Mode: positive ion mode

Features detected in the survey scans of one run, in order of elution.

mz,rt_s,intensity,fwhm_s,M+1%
707.475,987,5.5e1,9,-
660.470,987,5.0e1,7,-
694.667,987,4.7e1,5,-
839.564,987,4.4e1,8,-
102.075,987,4.0e1,6,-
811.523,987,3.6e1,2,-
441.353,987,1.3e2,11,-
581.558,987,1.3e2,38,-
662.625,987,1.1e2,6,-
575.512,987,9.6e1,7,-
435.355,987,7.7e1,8,-
802.590,987,7.4e1,10,70
402.284,987,4.6e1,13,-
595.566,988,1.2e2,4,-
535.473,988,1.2e2,7,-
591.538,988,1.2e2,4,-
518.449,988,1.1e2,11,-
654.583,988,9.8e1,3,-
449.370,988,9.7e1,5,-
621.589,988,9.0e1,8,-
758.574,988,8.9e1,7,-
639.518,988,7.3e1,3,-
439.376,988,6.8e1,7,-
555.551,988,6.0e1,3,-
716.685,988,5.2e1,5,-
540.527,988,1.2e2,8,-
596.585,988,1.2e2,6,-
513.407,988,9.9e1,12,-
478.422,988,9.8e1,5,-
664.645,988,8.3e1,7,66
678.653,988,7.7e1,8,-
453.393,988,7.1e1,4,-
501.397,988,7.0e1,5,-
291.249,988,6.4e1,16,-
795.523,988,5.4e1,5,-
686.629,988,5.3e1,4,-
363.291,988,4.1e1,5,-
579.544,989,1.2e2,5,-
607.575,989,1.2e2,13,-
487.363,989,1.1e2,11,-
473.356,989,8.4e1,13,-
530.443,989,8.4e1,4,-
215.127,989,3.6e1,3,-
702.521,989,1.4e2,41,53
674.628,989,8.5e1,9,-
451.377,989,8.4e1,5,-
583.579,989,7.3e1,10,-
434.359,989,4.9e1,5,-
368.300,989,4.7e1,5,-
733.523,989,4.1e1,5,-
416.294,989,4.0e1,9,-
549.482,990,1.4e2,5,-
749.524,990,1.3e2,5,-
619.566,990,1.1e2,16,-
714.556,990,1.0e2,11,-
676.624,990,1.0e2,3,-
492.430,990,1.0e2,8,-
481.429,990,9.9e1,7,-
423.347,990,8.9e1,7,-
380.316,990,7.9e1,13,-
367.294,990,7.7e1,3,-
540.418,990,7.1e1,3,-
772.582,990,4.5e1,4,-
542.552,990,4.4e1,6,-
102.092,990,4.3e1,14,-
413.274,990,3.8e1,5,-
486.483,990,3.6e1,5,-
444.327,990,3.5e1,6,-
561.477,990,1.2e2,6,-
436.374,990,7.8e1,4,-
397.322,990,6.9e1,5,-
706.492,990,6.2e1,5,-
429.304,990,6.2e1,9,-
393.306,990,6.0e1,3,-
583.453,990,5.8e1,5,-
924.242,990,5.2e1,4,-
759.578,990,5.0e1,6,-
521.463,991,1.2e2,8,-
577.527,991,1.1e2,5,-
609.580,991,1.0e2,4,-
595.578,991,1.0e2,8,-
498.484,991,9.7e1,6,-
721.464,991,6.9e1,5,-
637.630,991,5.2e1,5,-
761.540,991,3.5e1,3,-
465.388,991,1.0e2,3,-
652.644,991,7.4e1,13,-
685.569,991,7.3e1,6,-
470.453,991,6.6e1,10,-
426.389,991,5.0e1,3,-
513.509,991,4.6e1,10,-
358.258,991,3.7e1,16,-
705.494,992,1.4e2,7,-
571.447,992,1.1e2,7,-
557.444,992,1.1e2,22,-
559.473,992,9.8e1,4,-
555.442,992,7.8e1,9,-
623.605,992,7.1e1,3,-
421.345,992,5.8e1,4,-
924.231,992,5.7e1,10,-
